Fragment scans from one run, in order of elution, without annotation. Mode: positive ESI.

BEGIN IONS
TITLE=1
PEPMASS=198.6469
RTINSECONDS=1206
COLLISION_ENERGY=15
81.071 100
101.925 55
111.079 26
117.137 26
159.973 50
END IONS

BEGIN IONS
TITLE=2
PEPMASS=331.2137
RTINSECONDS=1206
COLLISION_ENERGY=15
67.038 29
78.986 50
109.100 34
111.096 39
125.109 82
153.117 43
167.139 33
175.112 47
180.102 27
185.090 37
187.041 39
204.128 33
234.112 27
239.150 35
272.140 41
292.142 29
301.700 100
302.173 37
316.065 27
320.205 33
320.874 29
326.150 45
END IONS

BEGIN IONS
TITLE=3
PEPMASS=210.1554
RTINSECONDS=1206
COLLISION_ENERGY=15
53.917 20
109.041 82
137.115 29
138.056 42
138.094 34
144.026 31
151.089 25
154.121 49
160.108 32
168.104 25
177.038 100
END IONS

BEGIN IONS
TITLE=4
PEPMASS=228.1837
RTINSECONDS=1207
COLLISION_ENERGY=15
91.054 31
96.056 24
107.083 36
113.081 23
121.101 33
149.122 35
151.076 18
153.119 34
154.127 69
169.106 100
171.788 63
182.148 23
208.135 34
210.110 27
211.995 73
223.145 23
224.094 52
END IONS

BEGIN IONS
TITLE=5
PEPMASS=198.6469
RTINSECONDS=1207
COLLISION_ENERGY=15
91.324 65
102.094 98
113.985 35
135.286 63
136.031 100
END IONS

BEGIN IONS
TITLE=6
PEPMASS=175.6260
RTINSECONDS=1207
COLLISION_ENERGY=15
55.730 52
112.577 54
114.761 54
156.071 100
160.070 78
167.217 96
END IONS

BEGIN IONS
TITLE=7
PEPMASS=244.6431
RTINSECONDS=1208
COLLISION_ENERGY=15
77.039 26
78.984 20
96.045 33
103.053 26
108.082 47
120.078 21
122.107 31
139.100 15
147.030 12
155.095 38
159.116 25
179.091 19
187.120 100
191.002 39
191.998 30
201.838 12
205.137 15
207.031 25
207.037 37
208.029 18
209.010 17
230.120 41
END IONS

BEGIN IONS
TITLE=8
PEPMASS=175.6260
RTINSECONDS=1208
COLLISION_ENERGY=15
82.027 32
106.054 59
134.080 100
158.651 43
END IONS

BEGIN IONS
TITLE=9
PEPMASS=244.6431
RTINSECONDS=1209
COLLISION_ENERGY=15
63.096 40
81.070 60
117.070 40
118.066 71
119.002 82
133.011 31
143.089 48
150.092 100
175.095 24
183.064 34
185.079 58
185.096 56
190.998 39
191.006 24
207.020 69
207.031 60
207.036 71
208.176 34
211.039 34
219.132 27
END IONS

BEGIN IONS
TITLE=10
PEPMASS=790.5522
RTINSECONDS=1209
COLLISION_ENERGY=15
154.123 3
177.108 3
227.201 100
228.206 24
229.207 5
253.026 3
346.992 3
467.722 4
493.389 5
518.008 6
537.784 4
663.964 5
686.767 3
705.333 5
761.273 3
773.528 11
790.548 29
END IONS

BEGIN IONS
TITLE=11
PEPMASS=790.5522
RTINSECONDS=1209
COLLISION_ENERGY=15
91.055 4
227.201 100
228.205 21
309.191 6
318.932 3
441.277 4
496.668 7
503.183 4
538.452 3
555.807 3
696.420 5
714.252 4
733.279 4
755.522 4
760.998 4
763.780 4
775.531 4
790.547 19
END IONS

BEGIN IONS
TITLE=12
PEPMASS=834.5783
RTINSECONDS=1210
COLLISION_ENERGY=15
227.200 100
228.206 19
335.035 20
337.181 7
347.249 8
352.150 6
373.943 7
471.366 7
479.853 8
563.621 6
580.415 6
605.619 7
620.147 8
629.581 6
669.907 7
698.367 8
737.092 6
746.391 9
785.927 6
787.109 6
817.551 20
834.578 18
END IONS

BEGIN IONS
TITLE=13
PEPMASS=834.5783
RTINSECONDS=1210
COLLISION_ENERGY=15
227.201 100
228.207 15
269.737 6
337.269 5
402.983 4
409.890 6
414.766 4
435.164 5
472.056 5
547.512 4
583.173 4
607.543 4
614.128 4
615.141 6
694.012 4
716.141 4
756.807 5
779.304 3
804.339 5
817.547 9
834.567 17
834.587 24
END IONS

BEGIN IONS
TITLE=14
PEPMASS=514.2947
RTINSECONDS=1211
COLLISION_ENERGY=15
81.070 8
161.024 8
166.086 8
193.098 8
193.115 11
205.132 7
261.157 10
281.097 7
290.227 8
302.182 13
371.203 16
428.229 16
429.218 10
430.980 8
454.203 9
454.230 19
455.219 100
456.221 12
456.252 10
456.348 9
464.361 11
514.296 91
END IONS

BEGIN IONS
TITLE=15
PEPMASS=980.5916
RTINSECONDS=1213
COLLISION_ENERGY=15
89.060 22
105.070 40
133.085 30
147.081 30
226.202 21
228.811 22
363.779 24
493.487 20
500.714 31
663.674 23
712.460 22
765.272 22
770.148 32
809.158 23
857.099 24
936.573 27
964.618 21
965.395 21
967.158 20
969.920 21
980.589 100
980.605 24
END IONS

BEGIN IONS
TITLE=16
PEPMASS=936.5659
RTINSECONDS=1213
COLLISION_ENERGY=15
59.891 8
89.061 14
147.081 14
309.675 14
357.659 10
472.145 9
523.454 13
559.992 8
598.633 9
602.991 9
604.612 10
609.351 9
684.921 10
835.851 8
836.920 8
909.817 11
919.541 15
920.536 8
920.553 19
930.620 13
934.821 21
936.566 100
END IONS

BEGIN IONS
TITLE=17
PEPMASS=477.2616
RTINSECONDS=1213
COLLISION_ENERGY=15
105.072 9
126.120 8
148.114 15
156.962 9
163.092 9
176.106 13
189.126 15
207.033 15
266.142 11
276.092 8
280.146 9
280.156 14
281.052 39
297.082 9
306.251 12
313.125 8
372.332 9
374.163 11
418.188 100
418.315 8
419.191 24
477.259 21
END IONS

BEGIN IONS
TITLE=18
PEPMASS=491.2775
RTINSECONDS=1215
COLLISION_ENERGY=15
112.040 4
121.103 8
135.117 4
163.112 11
166.091 5
166.120 4
173.100 4
191.106 10
237.110 7
237.117 4
266.178 9
276.162 7
294.168 30
295.170 6
386.203 5
414.190 10
414.200 7
432.206 100
433.211 31
434.210 10
489.539 5
491.277 46
END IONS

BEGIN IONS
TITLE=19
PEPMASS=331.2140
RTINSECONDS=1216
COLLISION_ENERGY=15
125.106 46
143.119 49
143.994 37
159.135 69
167.118 35
176.144 35
180.123 100
193.236 40
201.084 56
203.202 49
216.129 71
225.139 54
236.122 40
278.217 51
294.169 61
295.847 39
301.675 57
302.190 96
305.183 99
307.220 43
311.389 51
329.061 60
END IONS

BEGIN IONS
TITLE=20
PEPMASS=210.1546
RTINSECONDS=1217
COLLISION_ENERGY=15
156.166 27
166.977 20
168.102 15
181.083 27
181.136 28
195.112 100
END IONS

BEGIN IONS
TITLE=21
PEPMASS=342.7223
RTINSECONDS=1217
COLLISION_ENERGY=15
99.028 28
126.128 25
165.166 30
169.097 34
179.144 26
180.105 27
181.109 34
190.121 33
191.119 46
203.096 26
214.126 65
215.149 67
238.108 25
240.109 48
259.143 25
283.830 26
309.190 57
312.208 35
313.185 95
313.684 100
327.236 41
333.178 30
END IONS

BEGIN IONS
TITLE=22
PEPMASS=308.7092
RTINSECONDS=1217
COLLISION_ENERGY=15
84.044 27
92.059 21
109.087 39
110.102 23
123.081 21
140.074 21
152.072 24
155.121 27
176.100 24
176.131 51
180.102 30
185.080 35
190.124 40
220.170 22
234.112 23
249.161 90
250.166 39
250.970 46
251.134 100
263.173 50
265.282 52
279.158 36
END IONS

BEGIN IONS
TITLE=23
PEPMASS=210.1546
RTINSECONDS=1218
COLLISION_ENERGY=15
91.054 75
127.076 82
179.079 100
182.097 41
189.058 39
192.104 73
END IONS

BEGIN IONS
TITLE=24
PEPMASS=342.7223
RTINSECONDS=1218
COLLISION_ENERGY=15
112.080 41
126.057 17
135.082 19
145.032 35
152.108 26
168.103 27
171.084 20
173.062 19
184.114 29
194.115 24
205.098 25
211.091 18
223.147 22
229.147 21
261.160 25
268.099 34
283.135 24
313.186 59
313.684 43
314.189 100
316.208 20
338.702 29
END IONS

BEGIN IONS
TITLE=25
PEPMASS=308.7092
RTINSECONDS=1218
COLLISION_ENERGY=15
78.984 30
106.065 25
112.071 25
124.074 27
124.094 24
125.087 49
137.068 27
139.101 25
161.070 30
162.130 33
178.123 43
180.099 40
191.153 24
217.101 32
222.936 38
248.165 29
249.160 58
251.118 38
251.141 100
279.170 24
281.178 35
295.201 24
END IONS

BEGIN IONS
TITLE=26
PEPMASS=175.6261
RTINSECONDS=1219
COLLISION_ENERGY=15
127.111 69
143.119 100
157.964 23
164.073 40
172.129 39
END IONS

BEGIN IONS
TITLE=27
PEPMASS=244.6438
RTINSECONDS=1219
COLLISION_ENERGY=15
73.048 43
132.077 34
132.985 17
133.015 33
136.112 11
149.094 15
150.138 39
164.988 30
166.052 17
173.119 12
179.068 18
191.006 17
206.263 51
207.033 100
207.238 20
210.145 12
213.138 11
220.134 19
231.062 14
END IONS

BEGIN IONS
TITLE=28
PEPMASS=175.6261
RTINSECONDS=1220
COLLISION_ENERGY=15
117.140 36
119.084 100
136.038 28
169.858 23
END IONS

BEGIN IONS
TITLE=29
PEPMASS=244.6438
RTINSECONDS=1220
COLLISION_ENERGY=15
78.988 61
93.070 20
123.080 18
133.015 31
175.975 24
187.127 29
207.032 100
216.154 26
224.092 11
END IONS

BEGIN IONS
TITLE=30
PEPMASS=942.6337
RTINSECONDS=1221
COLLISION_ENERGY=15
72.091 3
87.046 4
88.049 4
121.066 3
133.087 6
171.966 4
178.115 3
244.788 3
247.206 13
248.209 3
261.225 3
291.224 5
291.231 13
451.858 3
480.437 3
796.691 4
860.457 3
873.089 3
921.026 4
925.616 5
926.615 4
942.634 100
END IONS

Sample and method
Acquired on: Waters SYNAPT G2-S
